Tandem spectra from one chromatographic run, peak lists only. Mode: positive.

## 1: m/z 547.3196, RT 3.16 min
{"mass_to_charge": [530.248,529.419,528.800,512.356,511.593,503.429,501.540,489.386,487.194,485.441,473.363,459.461,449.208,443.044,417.221,360.904,357.257,303.238],
 "intensity": [1000,969,636,418,228,173,177,299,467,194,182,241,292,175,680,180,182,142]}

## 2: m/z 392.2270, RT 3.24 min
{"mass_to_charge": [375.195,374.323,373.380,357.229,341.155,332.294,329.193,262.237,169.052,157.120,149.085,127.104,123.156,115.118,113.038,101.064,99.061,97.080],
 "intensity": [1000,537,88,316,81,93,80,111,84,190,81,89,93,159,260,111,279,185]}

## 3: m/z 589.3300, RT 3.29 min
{"mass_to_charge": [572.367,571.394,554.325,545.410,531.462,529.297,513.377,512.427,501.388,491.241,459.225,416.253,401.261,398.973,371.246,289.162,273.168,235.114],
 "intensity": [632,1000,295,152,234,352,282,147,243,279,481,134,161,150,136,123,135,124]}

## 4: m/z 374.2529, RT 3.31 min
{"mass_to_charge": [374.253,146.118,113.060],
 "intensity": [1000,671,322]}

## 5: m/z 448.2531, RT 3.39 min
{"mass_to_charge": [431.271,430.525,413.220,403.296,385.320,371.246,318.239,204.157,169.077,157.028,141.149,123.090,115.081,113.097,111.087,109.086,99.120,97.055],
 "intensity": [1000,511,463,115,132,154,409,105,286,176,146,183,146,142,94,142,178,102]}

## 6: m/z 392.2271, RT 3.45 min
{"mass_to_charge": [375.214,374.331,357.165,341.257,332.228,329.258,262.246,169.127,157.118,149.084,141.020,127.130,123.091,115.120,113.116,111.115,99.107,97.120],
 "intensity": [1000,772,372,94,105,95,108,104,301,76,86,102,78,155,243,83,303,185]}

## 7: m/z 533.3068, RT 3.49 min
{"mass_to_charge": [524.944,522.195,516.449,515.434,514.736,498.416,497.609,475.176,473.264,459.366,457.370,456.336,445.313,435.124,413.278,403.363,345.223,343.257],
 "intensity": [1000,194,631,877,315,313,230,299,517,133,172,119,144,189,131,426,142,153]}

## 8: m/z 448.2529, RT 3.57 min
{"mass_to_charge": [431.235,430.351,429.430,413.293,371.303,318.187,204.096,187.101,169.081,157.111,141.177,123.139,115.074,113.047,111.125,109.058,99.083,97.018],
 "intensity": [1000,333,107,312,137,407,93,90,224,157,106,134,165,142,92,152,133,141]}

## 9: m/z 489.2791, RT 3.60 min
{"mass_to_charge": [480.770,472.286,471.181,454.290,453.425,445.376,444.208,443.276,431.483,429.205,413.278,401.204,390.998,385.378,359.088,357.263,283.252,269.197],
 "intensity": [504,787,1000,212,125,110,81,108,91,194,84,150,102,87,150,90,98,79]}

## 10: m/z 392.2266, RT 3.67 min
{"mass_to_charge": [375.225,374.267,373.331,357.290,356.199,348.289,346.354,329.270,262.280,171.171,157.027,149.000,123.155,115.105,113.111,111.078,109.072,99.080],
 "intensity": [1000,596,192,395,91,82,95,148,98,90,274,98,114,146,313,113,84,271]}

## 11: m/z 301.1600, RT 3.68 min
{"mass_to_charge": [284.136,283.126,265.132,259.103,257.150,255.185,243.159,241.186,240.283,227.145,219.155,213.173,201.159,189.193,169.073,155.120,153.096,137.096],
 "intensity": [452,1000,95,129,70,146,86,209,382,93,67,131,54,66,110,67,95,78]}

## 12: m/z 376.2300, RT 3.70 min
{"mass_to_charge": [359.191,358.323,341.092,331.179,313.228,299.092,246.193,169.079,157.028,141.168,125.107,123.111,115.069,113.066,111.119,109.104,99.047,97.088],
 "intensity": [1000,192,465,78,61,74,50,109,568,48,44,100,52,103,76,53,359,108]}

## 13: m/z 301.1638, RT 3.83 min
{"mass_to_charge": [284.190,283.169,273.281,265.144,259.223,255.160,241.146,240.240,223.254,213.158,189.150,175.073,171.132,169.040,157.109,155.120,147.053,127.093],
 "intensity": [246,1000,105,74,89,182,160,279,58,69,43,44,43,108,49,45,51,40]}

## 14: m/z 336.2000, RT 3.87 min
{"mass_to_charge": [319.241,318.245,301.210,300.210,294.174,278.222,276.147,269.294,248.194,222.026,206.209,173.082,124.098,123.166,111.132,101.140,99.090,97.119],
 "intensity": [502,1000,149,151,99,156,127,63,106,108,117,72,71,113,86,91,107,120]}

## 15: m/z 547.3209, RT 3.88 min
{"mass_to_charge": [538.880,530.290,529.387,528.503,512.312,511.291,503.341,502.387,501.388,489.412,487.324,484.343,473.245,471.342,459.224,449.111,417.188,123.065],
 "intensity": [140,772,1000,487,382,126,200,133,127,278,383,118,126,150,148,254,364,150]}

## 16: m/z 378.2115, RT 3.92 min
{"mass_to_charge": [361.252,360.222,343.238,318.189,315.231,248.218,157.091,155.188,141.037,137.123,123.068,115.150,113.052,111.136,109.140,99.023,97.048,95.116],
 "intensity": [1000,972,351,194,206,438,756,217,305,167,416,748,506,282,158,889,476,164]}

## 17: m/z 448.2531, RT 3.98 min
{"mass_to_charge": [431.193,430.445,429.516,413.234,385.324,371.083,318.191,204.150,169.100,157.002,141.116,123.147,115.058,113.098,111.107,109.050,101.082,99.047],
 "intensity": [1000,392,166,363,101,132,349,110,246,171,109,157,190,147,112,144,109,179]}

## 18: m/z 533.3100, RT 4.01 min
{"mass_to_charge": [524.845,516.324,515.332,514.351,498.335,497.478,489.273,487.427,480.244,475.242,473.363,471.349,456.846,445.352,435.230,403.252,375.240,343.119],
 "intensity": [623,636,1000,168,214,116,115,157,121,292,311,122,103,221,136,424,104,164]}

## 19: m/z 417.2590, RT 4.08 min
{"mass_to_charge": [401.190,400.337,399.401,383.152,373.253,358.258,355.214,343.026,341.236,288.267,169.113,157.133,125.141,123.125,113.115,111.046,99.017,97.117],
 "intensity": [1000,218,45,266,73,63,72,42,160,43,62,90,54,60,85,53,153,65]}

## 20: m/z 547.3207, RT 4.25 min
{"mass_to_charge": [538.734,530.302,529.415,528.709,512.401,511.209,501.464,489.303,487.284,473.304,471.328,459.242,449.173,417.188,403.272,374.332,359.238,357.258],
 "intensity": [116,682,1000,455,354,109,93,172,319,114,101,206,133,419,94,94,115,94]}

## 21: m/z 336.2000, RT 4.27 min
{"mass_to_charge": [319.182,318.340,317.660,301.215,300.246,291.139,290.102,278.252,277.259,276.193,248.224,222.244,189.125,130.995,115.143,99.133,97.085,95.081],
 "intensity": [507,1000,65,101,146,67,75,103,75,104,115,101,66,90,182,69,87,55]}

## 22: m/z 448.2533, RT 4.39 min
{"mass_to_charge": [448.258,431.224,430.425,413.282,371.154,318.185,204.100,169.061,157.045,141.087,123.060,115.037,113.030,111.041,109.091,101.095,99.021,97.047],
 "intensity": [275,1000,395,307,130,375,147,303,205,132,164,150,147,106,118,97,169,125]}

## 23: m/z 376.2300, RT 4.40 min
{"mass_to_charge": [359.166,358.377,341.269,325.248,316.248,301.132,299.141,170.931,169.031,157.041,141.096,125.079,123.013,115.056,113.015,109.057,99.021,97.095],
 "intensity": [1000,313,427,49,49,55,80,53,104,568,44,53,82,69,112,47,409,98]}

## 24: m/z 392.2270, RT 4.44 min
{"mass_to_charge": [375.208,374.335,373.265,357.194,356.188,341.120,332.068,329.294,262.288,171.136,157.163,149.044,141.144,127.166,113.078,111.094,99.132,97.083],
 "intensity": [1000,648,166,398,99,114,99,88,105,83,271,85,81,102,237,127,315,208]}

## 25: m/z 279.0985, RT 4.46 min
{"mass_to_charge": [261.146,251.196,243.184,237.187,233.154,221.161,219.226,205.089,203.175,201.176,191.142,179.187,177.213,165.129,163.115,151.134,137.060,109.146],
 "intensity": [1000,44,147,41,137,105,103,73,49,45,50,48,35,36,37,50,52,40]}

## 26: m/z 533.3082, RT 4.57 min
{"mass_to_charge": [524.802,516.290,515.208,498.350,497.433,489.253,487.230,475.388,474.473,473.255,457.350,445.344,419.298,403.207,359.330,345.353,343.286,289.209],
 "intensity": [634,669,1000,279,104,144,107,226,81,311,77,130,73,284,73,72,112,74]}

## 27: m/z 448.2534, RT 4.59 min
{"mass_to_charge": [431.180,430.350,429.448,413.222,385.116,371.271,318.157,204.147,169.079,157.023,141.105,125.087,123.122,115.053,113.076,109.058,99.032,97.040],
 "intensity": [1000,412,122,265,111,158,478,117,314,124,140,105,175,202,178,156,186,155]}

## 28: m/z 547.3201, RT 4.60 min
{"mass_to_charge": [538.858,536.391,530.248,529.451,528.760,512.295,511.260,503.249,501.451,489.295,487.339,470.253,459.295,449.174,447.369,417.272,359.227,269.142],
 "intensity": [87,79,591,1000,454,129,121,99,96,162,246,76,192,82,75,314,78,85]}

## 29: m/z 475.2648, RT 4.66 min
{"mass_to_charge": [459.284,458.359,457.312,441.241,425.289,416.272,413.278,401.212,399.208,346.240,329.212,171.096,157.034,139.043,137.114,123.053,113.040,99.039],
 "intensity": [1000,167,68,176,37,36,43,41,74,111,42,34,89,42,35,78,76,43]}

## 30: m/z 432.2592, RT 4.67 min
{"mass_to_charge": [415.243,414.492,397.294,381.328,369.306,355.297,302.275,171.111,169.134,167.115,157.207,153.071,127.069,123.057,113.121,111.148,99.038,97.067],
 "intensity": [1000,153,117,50,26,34,51,39,36,22,38,24,36,42,59,51,53,39]}

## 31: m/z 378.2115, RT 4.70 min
{"mass_to_charge": [378.214,361.284,360.272,359.349,343.242,342.349,248.154,159.147,157.022,142.164,141.155,123.091,115.078,113.078,111.150,101.128,99.050,95.117],
 "intensity": [891,929,1000,225,389,219,593,219,620,272,551,428,732,581,391,328,831,242]}

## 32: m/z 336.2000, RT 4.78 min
{"mass_to_charge": [319.146,318.337,308.371,301.227,300.314,278.319,277.200,276.303,260.240,248.228,206.184,195.952,164.146,123.150,113.136,101.131,99.029,97.047],
 "intensity": [323,1000,45,79,122,126,47,147,44,85,44,55,55,109,101,72,100,81]}

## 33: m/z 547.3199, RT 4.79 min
{"mass_to_charge": [538.608,530.379,529.486,528.797,512.395,511.403,503.329,501.447,489.270,487.318,470.437,459.260,449.060,447.388,427.301,417.276,359.299,303.186],
 "intensity": [104,662,1000,325,287,152,107,109,203,368,96,174,150,88,78,321,109,83]}

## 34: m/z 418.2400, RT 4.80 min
{"mass_to_charge": [401.257,400.351,383.210,373.264,367.298,358.300,355.109,343.221,341.201,288.235,169.104,157.036,153.054,141.146,123.113,113.049,109.096,99.039],
 "intensity": [1000,170,234,63,43,70,73,43,110,47,48,107,52,50,88,85,40,107]}

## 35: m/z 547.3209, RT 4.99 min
{"mass_to_charge": [538.682,530.406,529.424,528.718,512.357,511.267,503.374,501.336,489.337,487.313,485.311,473.356,459.172,449.222,433.311,417.274,361.132,303.184],
 "intensity": [109,608,1000,323,228,204,101,115,124,337,144,85,128,77,93,296,77,76]}

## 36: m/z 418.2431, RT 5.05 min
{"mass_to_charge": [401.228,401.191,327.844,319.114,313.064,245.820,241.877,207.183,177.163,123.116,123.080,109.101,107.099,99.044,97.950,97.064],
 "intensity": [470,595,475,403,478,423,472,504,396,796,1000,830,540,819,365,675]}

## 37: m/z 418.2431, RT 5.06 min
{"mass_to_charge": [402.341,401.287,400.418,384.243,383.301,373.249,363.226,361.312,359.121,331.320,319.190,299.220,291.150,275.265,265.190,191.145,127.152,123.125],
 "intensity": [430,1000,71,120,142,139,124,192,291,131,101,75,63,70,73,66,77,75]}

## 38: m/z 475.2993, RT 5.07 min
{"mass_to_charge": [459.925,459.275,458.481,457.469,441.281,431.315,425.272,401.286,399.274,346.324,329.265,215.176,181.226,156.991,137.127,123.053,113.067,111.122],
 "intensity": [42,1000,189,109,188,40,40,43,90,112,53,45,47,85,47,102,81,51]}

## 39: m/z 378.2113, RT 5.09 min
{"mass_to_charge": [361.282,360.189,343.227,318.213,248.190,159.092,157.138,155.078,142.046,141.100,139.036,123.093,115.144,113.105,111.071,101.055,99.070,97.119],
 "intensity": [801,1000,279,262,350,148,637,182,139,610,157,376,725,470,345,422,832,459]}

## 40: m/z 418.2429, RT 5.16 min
{"mass_to_charge": [401.201,400.289,383.151,373.356,367.269,358.225,355.267,343.215,341.170,169.145,157.038,153.169,139.120,123.078,113.099,111.150,99.013,97.056],
 "intensity": [1000,371,270,61,83,76,54,48,159,61,85,53,51,76,69,74,115,71]}

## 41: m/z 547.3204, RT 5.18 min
{"mass_to_charge": [538.724,530.291,529.384,528.588,512.333,511.556,503.226,501.354,489.360,487.312,485.406,473.367,471.371,459.292,449.131,431.327,417.297,285.036],
 "intensity": [85,751,1000,285,209,116,126,108,197,305,128,59,94,97,79,87,349,62]}

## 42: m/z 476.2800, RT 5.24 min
{"mass_to_charge": [459.245,458.463,457.348,441.295,420.346,416.367,413.348,401.279,399.222,346.222,329.318,303.204,232.187,181.159,157.061,123.122,113.138,99.065],
 "intensity": [1000,234,84,234,74,53,42,38,75,138,44,38,40,48,71,83,77,42]}

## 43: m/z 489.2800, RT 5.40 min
{"mass_to_charge": [480.875,472.349,471.449,470.744,454.357,453.383,445.422,443.463,431.330,429.136,427.478,425.218,412.292,401.243,389.225,359.147,357.240,123.101],
 "intensity": [594,671,1000,133,170,173,84,112,103,314,100,75,120,261,98,118,106,82]}

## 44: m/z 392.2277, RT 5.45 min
{"mass_to_charge": [375.213,374.288,373.321,357.247,346.273,341.198,332.294,315.319,280.141,262.224,156.993,149.075,123.026,115.111,113.050,111.140,99.020,97.123],
 "intensity": [840,1000,193,275,100,130,87,81,82,125,193,130,139,186,265,82,271,206]}

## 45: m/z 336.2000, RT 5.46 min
{"mass_to_charge": [319.162,318.219,301.198,300.225,290.240,278.166,276.215,248.117,222.117,218.267,205.183,189.211,171.191,157.112,123.143,115.045,109.102,101.130],
 "intensity": [354,1000,140,105,81,94,109,67,125,55,50,52,39,44,79,85,49,81]}

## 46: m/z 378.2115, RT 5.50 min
{"mass_to_charge": [361.248,360.277,343.274,342.174,248.125,231.008,157.118,142.104,141.149,137.057,123.042,121.119,115.030,113.066,111.121,101.102,99.064,95.091],
 "intensity": [1000,874,291,221,758,188,447,211,287,200,402,179,668,478,448,282,937,278]}

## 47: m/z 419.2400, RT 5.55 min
{"mass_to_charge": [401.305,373.318,359.195,326.977,307.107,189.803,137.096,135.117,125.061,123.117,123.081,121.101,115.074,113.059,111.080,109.100,99.044,95.085],
 "intensity": [1000,346,353,376,540,354,393,375,370,696,757,492,349,369,445,745,624,443]}

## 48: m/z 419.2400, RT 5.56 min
{"mass_to_charge": [419.240,410.756,402.210,401.276,400.333,384.173,383.441,375.313,373.272,363.162,361.214,359.134,331.255,319.193,275.029,249.213,127.118,123.007],
 "intensity": [1000,57,393,998,74,82,94,59,95,214,174,222,102,63,55,54,66,60]}

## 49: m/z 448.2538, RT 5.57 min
{"mass_to_charge": [431.242,430.430,429.502,413.207,403.263,397.268,371.183,318.184,204.161,169.055,157.130,141.068,123.159,115.116,113.069,109.068,99.114,97.086],
 "intensity": [1000,408,170,408,232,104,111,450,131,280,157,163,176,175,144,143,185,109]}

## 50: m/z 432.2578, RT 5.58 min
{"mass_to_charge": [415.292,397.216,381.322,355.373,320.924,302.237,285.262,171.047,169.144,167.116,157.101,153.167,127.012,123.138,113.033,111.104,99.110,97.134],
 "intensity": [1000,134,51,40,24,51,22,39,29,38,38,23,35,56,68,36,56,25]}

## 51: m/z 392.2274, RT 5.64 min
{"mass_to_charge": [375.162,374.274,373.286,357.279,356.399,341.167,332.286,329.310,280.239,262.231,169.154,157.093,149.086,123.061,115.114,113.100,111.056,99.052],
 "intensity": [1000,938,260,331,126,106,132,112,112,131,163,316,103,164,177,340,108,260]}

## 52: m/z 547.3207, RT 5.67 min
{"mass_to_charge": [538.226,530.316,529.415,528.673,512.384,511.463,503.383,501.388,489.353,487.242,485.415,473.305,471.334,470.408,459.284,447.319,417.304,361.153],
 "intensity": [88,746,1000,296,199,124,150,73,109,211,59,64,72,61,195,89,305,68]}

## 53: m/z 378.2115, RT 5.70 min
{"mass_to_charge": [361.274,360.234,359.277,343.251,318.156,248.069,231.164,157.140,142.118,141.051,137.075,123.027,115.113,112.940,111.112,100.986,99.089,95.097],
 "intensity": [924,1000,330,301,308,344,169,463,232,367,269,506,390,498,366,426,573,181]}

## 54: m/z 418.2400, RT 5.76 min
{"mass_to_charge": [401.190,400.383,399.684,383.274,373.260,367.289,355.271,341.200,169.145,157.006,141.128,125.147,123.071,113.054,111.061,109.095,99.035,97.114],
 "intensity": [1000,292,62,188,78,40,44,101,67,102,59,45,81,66,50,56,146,88]}

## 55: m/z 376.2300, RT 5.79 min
{"mass_to_charge": [359.195,358.340,357.441,341.166,313.337,299.255,246.261,169.145,157.072,127.045,125.081,123.080,115.109,113.140,111.150,109.097,99.076,97.111],
 "intensity": [1000,260,59,379,45,68,44,65,513,46,52,73,72,81,66,48,351,107]}

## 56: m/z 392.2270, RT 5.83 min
{"mass_to_charge": [375.208,374.313,373.284,357.268,346.270,341.180,332.161,303.877,157.120,149.070,127.152,125.114,123.154,115.085,113.101,111.046,99.038,97.093],
 "intensity": [858,1000,216,363,107,149,157,105,304,159,108,99,132,158,232,125,326,178]}

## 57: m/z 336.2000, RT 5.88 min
{"mass_to_charge": [319.131,318.226,308.159,301.207,300.256,292.130,290.194,278.334,276.083,248.122,222.135,204.167,164.071,123.112,115.003,113.054,99.014,97.087],
 "intensity": [234,1000,43,39,109,58,39,71,107,74,67,50,65,62,56,36,56,101]}

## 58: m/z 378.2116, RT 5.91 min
{"mass_to_charge": [361.212,360.365,359.396,343.304,332.378,318.360,315.296,248.203,231.215,157.066,142.174,123.155,115.133,113.033,111.121,101.059,99.122,95.128],
 "intensity": [865,1000,159,120,126,168,137,333,143,287,156,222,551,397,215,239,584,133]}

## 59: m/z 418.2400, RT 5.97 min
{"mass_to_charge": [401.291,400.353,399.408,383.185,382.159,373.294,372.438,358.324,355.221,343.238,341.165,288.286,157.091,123.084,113.059,111.050,101.117,97.133],
 "intensity": [1000,289,48,250,52,63,44,55,73,42,138,46,112,101,65,42,42,69]}

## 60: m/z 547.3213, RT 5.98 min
{"mass_to_charge": [538.993,538.247,530.388,529.448,528.647,512.311,511.408,503.483,489.414,487.356,485.428,475.402,459.273,447.200,443.384,417.155,345.263,303.318],
 "intensity": [77,141,760,1000,202,218,91,64,122,228,68,51,172,68,56,210,50,52]}

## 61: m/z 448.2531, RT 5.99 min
{"mass_to_charge": [431.246,430.341,429.359,413.176,403.053,371.194,318.293,204.247,186.985,169.083,157.083,141.046,123.020,115.107,113.029,109.123,99.040,97.071],
 "intensity": [1000,420,189,317,257,123,333,95,107,306,185,180,178,191,147,166,174,150]}

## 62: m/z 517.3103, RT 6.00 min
{"mass_to_charge": [499.398,457.802,401.191,283.117,255.120,239.127,237.110,197.076,195.099,183.062,181.084,179.104,153.092,123.080,123.041,119.085,109.101,99.043],
 "intensity": [230,463,252,257,792,249,290,293,438,368,673,258,333,337,1000,299,305,266]}

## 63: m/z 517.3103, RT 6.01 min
{"mass_to_charge": [500.347,499.359,482.286,481.373,473.388,471.496,459.219,457.230,443.213,440.373,387.333,385.222,329.211,327.281,313.171,311.230,269.180,255.189],
 "intensity": [465,1000,178,101,119,120,222,227,173,92,190,81,105,100,86,90,84,145]}

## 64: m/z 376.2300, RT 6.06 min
{"mass_to_charge": [359.191,358.287,357.328,341.267,316.241,299.120,246.259,169.158,157.053,141.170,125.109,123.054,115.136,113.117,111.022,109.120,99.045,97.125],
 "intensity": [1000,314,69,440,56,69,54,82,580,48,53,86,73,113,91,63,381,131]}

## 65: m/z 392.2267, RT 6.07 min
{"mass_to_charge": [375.247,374.325,373.384,357.263,356.243,341.230,334.252,333.175,332.194,280.277,262.268,171.021,157.174,149.128,127.035,115.078,113.044,111.077],
 "intensity": [912,1000,335,332,111,104,107,106,147,91,111,104,213,122,127,118,310,126]}

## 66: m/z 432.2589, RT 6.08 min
{"mass_to_charge": [415.257,414.495,413.385,397.258,381.243,355.272,302.227,227.114,171.092,169.191,157.164,127.123,125.125,123.118,113.149,111.097,99.083,97.075],
 "intensity": [1000,144,46,119,50,49,60,28,35,35,37,32,27,52,60,36,48,42]}

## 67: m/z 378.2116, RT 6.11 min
{"mass_to_charge": [378.213,361.176,360.302,359.361,343.067,318.276,248.223,231.204,171.147,157.070,141.153,137.028,123.074,115.149,113.124,111.115,99.097,97.099],
 "intensity": [951,489,1000,196,196,124,463,116,130,379,376,186,288,478,461,299,441,422]}

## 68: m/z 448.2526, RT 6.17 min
{"mass_to_charge": [431.205,430.291,429.329,413.092,403.238,318.219,290.228,204.091,169.144,157.123,141.097,123.055,115.121,112.999,111.039,109.135,99.030,97.036],
 "intensity": [1000,438,197,329,170,378,115,154,342,140,234,150,189,150,112,135,204,176]}

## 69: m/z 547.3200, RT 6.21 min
{"mass_to_charge": [538.087,530.416,529.468,528.600,512.373,511.509,510.881,503.414,501.428,489.341,487.428,485.434,459.445,447.366,435.354,417.333,403.322,361.350],
 "intensity": [66,613,1000,195,117,83,48,63,82,97,193,53,107,82,41,192,40,42]}

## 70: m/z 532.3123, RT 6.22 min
{"mass_to_charge": [524.829,516.369,515.381,514.477,498.331,497.281,489.362,487.421,475.277,473.271,471.347,459.214,445.329,433.307,419.364,417.258,403.253,401.056],
 "intensity": [415,384,1000,143,150,126,123,102,154,354,120,68,83,66,79,63,150,59]}

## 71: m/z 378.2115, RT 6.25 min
{"mass_to_charge": [361.310,360.353,359.390,343.241,290.336,248.175,231.082,171.166,157.127,155.105,142.169,141.135,123.150,115.103,113.070,111.148,101.067,98.954],
 "intensity": [638,1000,140,115,112,380,114,169,384,124,105,264,353,411,336,288,262,674]}

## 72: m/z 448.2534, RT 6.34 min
{"mass_to_charge": [431.253,430.363,429.355,413.072,403.255,395.150,318.127,204.197,169.049,157.146,141.183,124.977,123.125,115.102,113.063,109.064,99.059,97.099],
 "intensity": [1000,468,144,314,209,125,359,146,264,133,185,98,170,164,134,160,182,132]}

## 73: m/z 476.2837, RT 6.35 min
{"mass_to_charge": [459.250,458.447,457.377,441.257,440.332,425.198,420.246,419.410,416.399,399.305,364.279,346.191,181.099,157.016,123.071,113.107,111.030,99.093],
 "intensity": [1000,235,180,189,49,47,667,160,52,68,58,120,46,76,87,75,45,41]}

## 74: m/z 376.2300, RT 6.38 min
{"mass_to_charge": [359.275,358.390,341.075,316.248,313.260,301.217,299.235,171.160,169.159,157.019,141.153,139.133,125.170,115.132,113.091,111.099,101.082,99.026],
 "intensity": [1000,406,450,89,42,60,75,48,109,523,88,43,44,77,135,81,51,428]}

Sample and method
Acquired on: LTQ Velos ETD
Study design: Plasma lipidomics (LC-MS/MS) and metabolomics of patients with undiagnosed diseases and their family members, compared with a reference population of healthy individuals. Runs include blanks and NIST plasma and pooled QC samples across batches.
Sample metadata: run type: blank; method: LC-MS/MS lipidomics, positive mode
Study: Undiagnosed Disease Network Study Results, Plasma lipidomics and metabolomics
